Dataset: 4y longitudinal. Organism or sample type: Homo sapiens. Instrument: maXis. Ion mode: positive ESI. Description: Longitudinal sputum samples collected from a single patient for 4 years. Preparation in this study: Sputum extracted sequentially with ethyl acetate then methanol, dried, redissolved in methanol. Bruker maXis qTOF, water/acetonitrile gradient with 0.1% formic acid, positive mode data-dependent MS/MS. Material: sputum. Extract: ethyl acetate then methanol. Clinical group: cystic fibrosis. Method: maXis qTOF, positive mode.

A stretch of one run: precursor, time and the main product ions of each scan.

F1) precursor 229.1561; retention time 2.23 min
{"mz_values": [116.0736,134.9435,144.0011,155.9213,164.9226,179.9728,181.9540,191.9398,194.9138,200.9474], "intensity_values": [87,70,100,69,49,47,51,61,90,83]}

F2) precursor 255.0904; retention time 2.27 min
{"mz_values": [158.9300,165.1016,167.0148,198.9191,213.9230,218.9371,230.9328,234.9478,236.9488,252.9504], "intensity_values": [50,40,44,47,57,41,69,100,99,62]}

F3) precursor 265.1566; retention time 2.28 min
{"mz_values": [93.0485,103.0562,104.0570,116.9316,120.0812,158.9284,172.0887,200.9250,230.9319,236.9509], "intensity_values": [24,64,29,20,100,20,18,21,31,20]}

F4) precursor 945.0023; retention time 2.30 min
{"mz_values": [644.0328,746.6663,757.5878,772.8041,780.1744,817.6757,818.6946,820.2614,862.7316,945.0027], "intensity_values": [30,46,27,33,68,32,44,49,33,100]}

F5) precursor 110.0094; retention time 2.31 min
{"mz_values": [98.0477,100.9500,106.8487], "intensity_values": [100,96,24]}

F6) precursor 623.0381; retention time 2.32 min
{"mz_values": [182.0883,352.3725,423.1298,454.2929,455.9913,462.3455,478.0063,536.6042,540.0131,584.8558], "intensity_values": [61,72,74,72,67,76,60,65,100,73]}

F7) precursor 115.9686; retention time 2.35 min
{"mz_values": [98.2291], "intensity_values": [100]}

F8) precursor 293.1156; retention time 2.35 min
{"mz_values": [136.0755,140.9184,177.8990,198.9257,203.9165,227.0281,233.9045,241.9317,253.0236,260.9194], "intensity_values": [100,35,33,38,35,35,36,39,37,46]}

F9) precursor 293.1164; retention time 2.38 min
{"mz_values": [120.0821,136.0750,196.0561,205.0435,207.8831,212.9176,213.8945,227.0221,260.9211,269.9227], "intensity_values": [96,74,62,61,62,62,62,66,100,90]}

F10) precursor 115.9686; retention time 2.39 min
{"mz_values": [88.9517,110.9755,115.9721], "intensity_values": [100,85,91]}

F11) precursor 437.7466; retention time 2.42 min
{"mz_values": [126.0568,127.0869,128.0911,155.0836,244.1332,283.1766,312.1823,312.6854,360.7082,380.2296], "intensity_values": [32,100,21,86,32,21,38,26,34,24]}

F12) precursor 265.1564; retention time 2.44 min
{"mz_values": [98.0990,103.0553,120.0817,121.0830,202.0140,202.0974,218.9420,236.9488,237.9364,237.9579], "intensity_values": [11,71,100,25,12,12,18,14,12,17]}

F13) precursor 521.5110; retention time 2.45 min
{"mz_values": [135.8708,389.8236,397.1563,407.8553,415.0142,419.0458,424.4900,427.8384,481.1567,493.2987], "intensity_values": [100,54,70,57,59,57,58,54,58,73]}

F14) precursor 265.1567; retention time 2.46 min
{"mz_values": [103.0563,104.0560,120.0820,121.0840,126.9381,134.9406,148.0564,160.9899,163.0047,236.9495], "intensity_values": [17,10,100,11,7,16,7,8,7,10]}

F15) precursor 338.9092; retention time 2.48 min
{"mz_values": [129.1003,235.0778,263.1391,292.9012,293.9104,300.9090,302.9003,320.9007,324.8924,329.8797], "intensity_values": [87,62,58,88,61,100,60,90,60,62]}

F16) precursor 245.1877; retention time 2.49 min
{"mz_values": [120.9299,134.9468,155.9294,176.8970,200.9474,209.9296,210.1129,213.9120,221.9228,230.9326], "intensity_values": [45,64,54,100,61,46,46,49,49,46]}

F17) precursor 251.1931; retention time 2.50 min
{"mz_values": [129.1033,148.9975,164.9789,192.9346,195.0931,202.9457,205.9964,206.1250,216.9313,234.9463], "intensity_values": [84,31,39,30,32,32,32,44,47,100]}

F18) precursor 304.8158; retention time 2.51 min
{"mz_values": [141.0673,220.0761,227.0461,227.8788,231.9241,245.1026,245.8974,263.9045,265.9131,294.0605], "intensity_values": [33,55,35,46,37,35,55,100,54,45]}

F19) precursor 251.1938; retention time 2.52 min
{"mz_values": [129.1030,130.0900,134.9408,197.1632,198.9219,198.9565,220.9194,234.9423,239.9361,243.1692], "intensity_values": [100,56,41,55,62,45,47,42,52,47]}

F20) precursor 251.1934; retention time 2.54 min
{"mz_values": [117.9964,129.1038,147.1141,164.9661,174.9726,191.9408,198.9264,214.9183,216.9385,234.9428], "intensity_values": [30,100,26,18,19,27,24,25,45,60]}

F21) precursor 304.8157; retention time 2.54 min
{"mz_values": [120.0815,147.0459,222.9296,223.1614,226.1061,244.1221,247.8897,260.9141,263.9062,278.9234], "intensity_values": [100,62,60,66,60,65,59,60,86,64]}

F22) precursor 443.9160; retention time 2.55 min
{"mz_values": [129.1036,133.0627,186.1250,244.0934,291.1838,310.1407,338.2240,358.6843,377.8613,395.3617], "intensity_values": [62,100,36,53,36,40,36,42,34,37]}

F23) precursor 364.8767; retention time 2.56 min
{"mz_values": [129.1036,141.1024,169.0978,199.1073,200.1120,226.1568,227.1029,244.1668,311.8886,315.2010], "intensity_values": [100,23,45,42,24,30,75,92,25,33]}

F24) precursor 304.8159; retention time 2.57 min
{"mz_values": [127.0886,129.1043,205.1033,220.0831,227.8862,230.9311,235.0870,251.0583,263.9053,280.1060], "intensity_values": [50,100,47,49,77,56,56,58,89,47]}

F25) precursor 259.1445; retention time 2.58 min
{"mz_values": [110.0716,129.1042,130.0661,132.0813,147.1144,159.0920,170.0592,191.9398,236.9492,244.1673], "intensity_values": [73,70,84,86,100,71,79,77,73,73]}

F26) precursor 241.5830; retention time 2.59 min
{"mz_values": [115.9785,152.9556,165.0632,173.0168,178.0689,181.0370,186.0873,197.0810,200.0865,230.9432], "intensity_values": [99,96,77,77,93,75,100,87,79,85]}

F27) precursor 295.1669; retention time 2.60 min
{"mz_values": [110.0702,119.0496,120.0517,123.0577,129.1036,136.0758,137.0813,224.9130,260.9217,260.9805], "intensity_values": [35,33,32,27,33,100,24,27,25,25]}

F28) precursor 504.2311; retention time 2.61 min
{"mz_values": [290.0947,316.1628,342.8957,442.4053,445.2186,445.8655,453.2628,454.9167,461.0455,472.6643], "intensity_values": [57,100,50,68,53,79,57,61,54,52]}

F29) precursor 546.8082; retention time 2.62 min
{"mz_values": [155.0792,260.1324,331.1215,353.1575,425.2243,433.7640,544.3206,545.2067,545.2719,546.8116], "intensity_values": [81,53,66,57,61,59,100,57,58,81]}

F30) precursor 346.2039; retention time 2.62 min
{"mz_values": [110.0732,129.1055,130.1058,224.8921,226.1562,229.1277,229.1598,244.1684,315.1411,325.1507], "intensity_values": [52,100,56,52,98,50,51,66,46,45]}

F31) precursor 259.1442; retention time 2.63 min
{"mz_values": [110.0747,133.9806,146.9614,159.0895,170.0606,200.9258,216.9323,230.1031,236.9463,254.9564], "intensity_values": [46,42,45,44,72,97,73,48,100,45]}

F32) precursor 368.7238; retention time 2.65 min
{"mz_values": [110.0711,120.0797,129.1039,137.0829,155.0782,176.0879,223.1124,226.1575,244.1641,305.1907], "intensity_values": [24,27,100,22,25,25,25,34,65,26]}

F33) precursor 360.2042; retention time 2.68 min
{"mz_values": [110.0692,129.1038,141.1036,147.1144,185.0950,195.0805,213.0898,244.1671,293.0853,315.2054], "intensity_values": [30,98,34,42,39,23,53,100,23,50]}

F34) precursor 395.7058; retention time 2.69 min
{"mz_values": [116.0700,120.0812,126.0553,127.0857,129.1016,213.0840,226.1189,226.1552,279.1383,374.6996], "intensity_values": [49,44,56,50,100,42,60,43,42,43]}

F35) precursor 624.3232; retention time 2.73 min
{"mz_values": [155.0821,157.0973,185.0944,252.1328,546.2875,585.6744,613.8340,622.0331,622.3297,624.3144], "intensity_values": [19,26,31,15,11,10,11,100,13,19]}

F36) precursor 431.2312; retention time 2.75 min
{"mz_values": [129.1026,136.0782,155.0816,169.0970,227.1046,229.1197,229.1579,242.1523,374.2070,396.2166], "intensity_values": [97,38,40,39,38,57,100,45,42,39]}

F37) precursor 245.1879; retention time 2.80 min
{"mz_values": [98.0320,107.0524,113.1059,129.0645,129.1011,130.0866,141.1075,143.0194,152.9514,239.9299], "intensity_values": [49,61,62,52,100,45,64,39,38,38]}

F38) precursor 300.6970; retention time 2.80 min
{"mz_values": [110.0708,120.0816,129.1018,134.0582,136.0774,143.1169,175.1174,196.1147,228.1470,240.0686], "intensity_values": [67,99,100,73,87,95,64,73,78,69]}

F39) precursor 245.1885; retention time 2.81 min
{"mz_values": [96.0421,103.0549,120.0815,129.1041,130.0695,130.0870,131.0496,132.1028,136.0764,191.0832], "intensity_values": [25,28,100,25,21,34,21,27,29,21]}

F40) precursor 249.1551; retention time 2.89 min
{"mz_values": [99.1049,129.1035,141.1014,158.1040,162.0168,166.0850,191.0529,195.1169,198.1433,223.1098], "intensity_values": [12,100,19,12,13,26,13,14,12,27]}

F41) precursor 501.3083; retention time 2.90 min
{"mz_values": [129.1029,157.1327,171.1147,187.1058,189.1235,202.0883,213.1646,240.1375,313.1895,386.2186], "intensity_values": [77,100,53,66,70,53,87,58,80,62]}

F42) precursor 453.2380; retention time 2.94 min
{"mz_values": [110.0722,120.0827,129.1018,136.0767,137.0797,173.1287,201.1245,215.1409,229.1559,253.1207], "intensity_values": [34,26,72,100,29,83,42,31,28,26]}

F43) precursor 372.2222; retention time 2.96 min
{"mz_values": [120.0810,129.1046,136.0760,173.1293,174.1334,186.1272,201.1248,229.1551,230.1601,322.1432], "intensity_values": [26,100,25,91,29,22,20,48,17,16]}

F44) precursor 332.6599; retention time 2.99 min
{"mz_values": [110.0720,120.0805,129.1026,136.0759,147.1138,156.0773,235.1204,237.1243,240.1340,253.1323], "intensity_values": [30,25,39,48,30,100,45,20,29,31]}

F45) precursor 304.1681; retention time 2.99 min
{"mz_values": [120.0813,129.1028,130.1073,143.1207,146.0632,147.1135,173.1308,188.0714,209.0953,277.1579], "intensity_values": [48,100,23,29,23,28,22,24,23,19]}

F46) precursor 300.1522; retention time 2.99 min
{"mz_values": [129.1012,130.0900,136.0776,197.1051,200.0721,201.1189,215.1411,217.1016,241.1422,259.1110], "intensity_values": [63,55,75,91,58,75,56,60,51,100]}

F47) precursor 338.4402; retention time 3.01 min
{"mz_values": [110.0698,120.0805,129.1027,136.0746,156.0764,169.0592,181.1120,197.1333,239.1137,266.1606], "intensity_values": [79,100,52,48,94,35,31,31,32,42]}

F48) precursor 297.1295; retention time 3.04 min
{"mz_values": [107.0489,120.0827,129.1035,132.0769,156.0413,167.0919,185.1081,197.0284,212.9293,217.0848], "intensity_values": [79,100,85,50,45,55,44,50,45,51]}

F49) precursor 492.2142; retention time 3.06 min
{"mz_values": [120.0805,136.0766,155.0812,184.0724,203.1272,213.0850,228.1362,230.0785,263.1407,293.1213], "intensity_values": [64,63,70,65,62,70,61,82,100,62]}

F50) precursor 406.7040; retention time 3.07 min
{"mz_values": [120.0813,129.1024,136.0759,141.0679,143.1199,197.1296,215.1382,235.1201,236.1260,398.1883], "intensity_values": [23,21,21,19,21,35,37,100,17,29]}

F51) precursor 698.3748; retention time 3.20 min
{"mz_values": [127.0872,155.0813,157.0956,187.1091,215.1359,252.1351,323.2113,351.2061,567.2797,698.3778], "intensity_values": [49,67,34,55,35,67,100,42,44,95]}

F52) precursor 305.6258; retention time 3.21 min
{"mz_values": [110.0749,120.0796,130.0627,159.0915,228.1134,246.0101,255.0315,268.1604,269.9284,284.0873], "intensity_values": [49,74,100,61,57,51,65,63,50,51]}

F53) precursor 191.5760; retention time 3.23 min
{"mz_values": [106.0672,114.0397,116.9321,118.0677,121.0091,130.0660,155.0583,157.0763,160.0488,173.0721], "intensity_values": [69,99,64,87,100,60,55,54,55,69]}

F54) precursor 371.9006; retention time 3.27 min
{"mz_values": [120.0792,129.1016,141.1055,142.1069,143.1178,157.1339,185.1297,189.1226,215.1409,243.1364], "intensity_values": [49,100,53,57,64,76,48,48,76,71]}

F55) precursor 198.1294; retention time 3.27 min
{"mz_values": [120.9554,122.9497,134.9415,138.9526,140.9585,143.0765,156.9658,158.9719,174.9752,176.9808], "intensity_values": [38,47,31,59,91,38,62,87,64,100]}

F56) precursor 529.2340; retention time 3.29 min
{"mz_values": [110.0709,120.0815,129.1020,166.0879,187.1095,207.1155,249.1259,253.1196,277.1202,346.1437], "intensity_values": [20,100,20,51,24,25,95,52,35,20]}

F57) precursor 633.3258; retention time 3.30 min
{"mz_values": [132.1043,215.1411,217.0848,227.1751,229.1502,415.2311,444.2308,486.2582,630.3204,631.7332], "intensity_values": [58,78,79,63,64,100,60,66,70,62]}

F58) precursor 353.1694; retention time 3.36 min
{"mz_values": [110.0714,113.0716,115.0871,120.0810,121.0849,160.0432,161.0443,162.0401,314.1372,316.1351], "intensity_values": [27,39,37,100,29,48,40,33,43,45]}

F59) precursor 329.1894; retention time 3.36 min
{"mz_values": [129.1020,173.1320,184.0756,218.0611,235.1206,248.1593,252.0969,274.1181,296.1255,308.1036], "intensity_values": [75,45,45,73,62,46,45,50,79,100]}

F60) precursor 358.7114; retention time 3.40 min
{"mz_values": [110.0779,116.0714,120.0809,173.1288,174.1299,195.1117,237.1336,238.1375,254.1612,259.1542], "intensity_values": [10,10,11,100,18,16,22,14,55,12]}

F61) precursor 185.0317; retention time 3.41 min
{"mz_values": [101.9493,107.0608,108.0451,109.9914,124.9750,133.9796,137.0037,140.0025,155.0158,156.0148], "intensity_values": [54,56,100,35,34,43,85,64,95,46]}

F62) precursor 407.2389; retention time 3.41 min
{"mz_values": [120.0823,128.1082,129.1077,132.1038,136.0759,157.1333,166.0878,230.1420,242.1918,287.1976], "intensity_values": [20,100,32,24,25,19,22,23,16,19]}

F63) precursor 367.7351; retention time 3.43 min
{"mz_values": [110.0714,157.1355,166.0620,185.1303,207.1259,209.1044,235.1214,236.1238,306.1591,322.1885], "intensity_values": [17,57,32,14,14,26,100,15,63,10]}

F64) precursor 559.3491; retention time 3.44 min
{"mz_values": [110.0695,129.1059,136.0762,166.0893,200.1452,201.1208,213.0861,243.1339,315.1676,442.4890], "intensity_values": [58,59,83,55,56,89,62,71,100,62]}

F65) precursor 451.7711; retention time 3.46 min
{"mz_values": [110.0706,120.0823,129.1015,132.1048,136.0755,143.1146,365.2499,388.8966,408.4479,426.2345], "intensity_values": [69,88,100,76,70,70,52,91,55,63]}

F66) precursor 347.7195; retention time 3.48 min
{"mz_values": [110.0716,120.0818,132.1028,136.0775,160.0418,197.1286,223.1567,251.1530,252.1567,344.1773], "intensity_values": [88,30,43,30,17,12,49,100,31,22]}

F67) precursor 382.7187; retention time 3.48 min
{"mz_values": [120.0804,129.1024,136.0775,143.1164,166.0921,186.1235,209.0946,243.1412,303.2020,314.2068], "intensity_values": [100,69,69,76,47,63,50,69,49,49]}

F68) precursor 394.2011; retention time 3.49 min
{"mz_values": [120.0793,129.1015,166.0909,183.1166,201.1244,211.1499,258.8885,285.1937,332.6581,375.6765], "intensity_values": [68,65,39,38,100,42,39,36,39,38]}

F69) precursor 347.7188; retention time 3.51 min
{"mz_values": [110.0707,132.1019,136.0773,224.0870,230.9311,245.7573,261.1574,287.7875,288.8114,288.8723], "intensity_values": [88,87,100,61,70,81,86,67,64,60]}

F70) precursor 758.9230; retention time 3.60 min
{"mz_values": [185.1654,187.1076,213.1635,214.1668,215.1450,288.1559,316.1382,401.2467,614.8427,665.3723], "intensity_values": [81,100,66,33,25,30,29,30,30,27]}

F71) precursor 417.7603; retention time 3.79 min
{"mz_values": [120.0802,129.1022,173.1300,201.1259,257.0992,302.8830,356.1259,358.8464,363.7946,375.8656], "intensity_values": [66,53,100,56,48,57,43,58,49,47]}

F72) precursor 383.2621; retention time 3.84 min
{"mz_values": [127.0750,136.0770,158.1160,303.1151,304.2109,305.2176,306.1545,311.6602,313.2083,375.1637], "intensity_values": [82,67,70,54,100,60,47,52,49,65]}

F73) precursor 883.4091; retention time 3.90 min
{"mz_values": [172.1122,229.1592,279.1252,458.2535,484.9009,582.2586,685.6657,712.2673,816.8906,841.4001], "intensity_values": [49,52,53,100,46,43,56,48,50,44]}

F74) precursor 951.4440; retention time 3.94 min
{"mz_values": [243.1684,407.1924,528.2191,531.3203,702.6807,796.4153,855.7137,862.1472,883.8391,951.4560], "intensity_values": [73,89,76,100,79,70,72,84,82,84]}

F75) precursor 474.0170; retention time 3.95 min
{"mz_values": [129.1051,136.0776,147.1117,201.1255,217.1345,229.1200,253.1713,278.1539,391.2392,426.3237], "intensity_values": [62,94,100,86,58,61,77,75,59,58]}

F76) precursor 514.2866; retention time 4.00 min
{"mz_values": [120.0814,121.0853,201.1282,284.1977,302.1656,393.4092,396.1654,399.1777,400.2202,465.7367], "intensity_values": [100,60,51,66,64,47,63,47,60,49]}

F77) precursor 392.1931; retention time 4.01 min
{"mz_values": [170.0634,244.0972,255.0995,256.1058,327.1473,336.1530,351.1631,368.6582,383.6908,392.1922], "intensity_values": [95,86,89,95,95,86,75,75,89,100]}

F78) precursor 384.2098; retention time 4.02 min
{"mz_values": [120.0811,130.0672,132.0792,144.0805,159.0937,170.0596,255.1502,272.1811,296.0091,355.1621], "intensity_values": [39,39,75,38,75,100,62,77,34,83]}

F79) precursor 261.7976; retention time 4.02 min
{"mz_values": [130.0656,131.0687,132.0811,143.9963,163.9656,170.0629,200.9286,218.9337,236.9476,254.9595], "intensity_values": [34,29,45,37,26,43,40,29,100,27]}

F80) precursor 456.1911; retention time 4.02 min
{"mz_values": [130.0521,320.1552,377.6709,383.6552,384.1568,406.6570,407.1609,435.1867,453.6882,456.1919], "intensity_values": [51,36,61,26,26,94,34,24,31,100]}

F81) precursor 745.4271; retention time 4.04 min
{"mz_values": [272.1741,286.1456,315.1673,427.7643,437.2820,465.6722,478.2493,501.2611,614.3124,745.4229], "intensity_values": [66,63,97,60,56,56,55,63,64,100]}

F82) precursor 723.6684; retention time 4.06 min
{"mz_values": [118.0876,160.0997,187.1443,189.1330,215.1428,317.1788,325.2010,626.8057,627.3025,680.5889], "intensity_values": [52,43,78,41,100,58,53,80,49,43]}

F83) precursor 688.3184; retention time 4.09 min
{"mz_values": [129.0988,159.0946,272.1282,318.1226,318.1822,371.1434,391.6743,529.2263,530.2152,557.2197], "intensity_values": [92,71,79,71,100,90,62,71,94,75]}

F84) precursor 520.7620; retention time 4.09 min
{"mz_values": [104.0547,229.1542,263.1355,407.2783,423.1544,433.0866,471.2131,498.2618,498.4942,498.9951], "intensity_values": [98,100,84,58,59,60,67,69,86,58]}

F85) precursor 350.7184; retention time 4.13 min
{"mz_values": [118.0900,131.1158,141.1044,183.1202,197.1453,201.1251,202.1292,225.1309,229.1181,342.2078], "intensity_values": [29,23,24,27,25,58,39,24,100,34]}

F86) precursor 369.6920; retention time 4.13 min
{"mz_values": [112.0937,254.1138,254.9552,260.9162,269.9232,272.1559,280.8879,297.1553,312.1787,320.1572], "intensity_values": [42,35,37,42,35,36,36,82,100,86]}

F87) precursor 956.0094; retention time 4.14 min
{"mz_values": [458.2440,545.2972,572.3280,583.2927,612.3212,780.7638,796.7604,892.6710,953.4974,954.4875], "intensity_values": [48,49,51,62,48,51,53,64,100,75]}

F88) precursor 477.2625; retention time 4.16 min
{"mz_values": [120.0849,159.0973,159.1104,324.8458,370.3683,373.1837,389.8685,468.2453,468.7351,475.2566], "intensity_values": [36,44,84,38,36,55,52,55,38,100]}

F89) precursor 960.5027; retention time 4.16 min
{"mz_values": [116.0714,360.1785,438.7418,458.2469,526.2678,571.3239,742.3763,754.6873,791.7014,836.1952], "intensity_values": [68,68,67,100,81,72,77,87,87,73]}

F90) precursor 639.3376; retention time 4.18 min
{"mz_values": [120.0858,171.1483,247.1133,400.2082,497.3072,502.8079,540.2693,540.7621,541.2700,579.1855], "intensity_values": [47,92,100,43,42,46,82,99,95,44]}

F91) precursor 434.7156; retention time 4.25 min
{"mz_values": [136.0821,262.9261,338.1824,342.1848,344.1834,346.1723,353.1780,353.6860,416.8650,434.7147], "intensity_values": [20,25,29,23,24,25,100,28,22,76]}

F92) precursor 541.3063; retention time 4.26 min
{"mz_values": [169.1305,371.8674,395.4760,417.1739,480.4864,483.2238,490.3768,498.4968,507.5063,517.3381], "intensity_values": [27,30,47,29,46,31,32,100,78,29]}

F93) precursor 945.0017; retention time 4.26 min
{"mz_values": [186.0737,535.3372,578.3524,586.2717,773.1030,798.8797,825.3914,854.1658,940.9291,941.9855], "intensity_values": [76,80,86,100,84,100,91,99,79,91]}

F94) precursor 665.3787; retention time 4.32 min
{"mz_values": [173.1285,201.1260,217.1185,428.2897,442.2589,505.1043,518.8159,544.4981,563.5490,591.3544], "intensity_values": [90,100,47,39,47,46,40,38,38,60]}

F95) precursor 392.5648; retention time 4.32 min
{"mz_values": [149.0241,201.1301,283.1271,294.9019,297.1676,312.9099,323.8243,346.6943,364.2047,367.7417], "intensity_values": [64,74,64,74,53,100,65,54,52,79]}

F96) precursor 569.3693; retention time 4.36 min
{"mz_values": [133.0576,229.1204,229.1573,230.1615,338.2057,342.2057,366.2166,452.2930,455.3243,509.5241], "intensity_values": [13,27,100,24,18,24,13,13,21,13]}

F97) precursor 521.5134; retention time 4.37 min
{"mz_values": [213.1064,289.1227,365.3526,395.4869,424.4814,451.4981,461.8364,498.4966,507.5031,508.5038], "intensity_values": [34,38,34,100,32,59,31,33,43,37]}

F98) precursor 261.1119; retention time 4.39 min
{"mz_values": [116.9343,133.9775,142.9861,163.9605,200.9320,218.9384,230.9319,236.9507,237.9496,254.9566], "intensity_values": [44,34,39,37,62,73,56,100,53,59]}

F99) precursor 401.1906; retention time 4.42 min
{"mz_values": [120.0822,212.0676,277.8840,299.9131,312.8947,313.3348,328.3813,364.8697,368.1158,379.1214], "intensity_values": [100,59,58,87,64,58,60,65,61,61]}

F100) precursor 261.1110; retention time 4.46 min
{"mz_values": [115.9657,134.9460,200.9263,201.9307,218.9342,219.9410,224.9355,236.9490,237.9496,254.9600], "intensity_values": [24,36,100,27,71,25,25,77,40,33]}
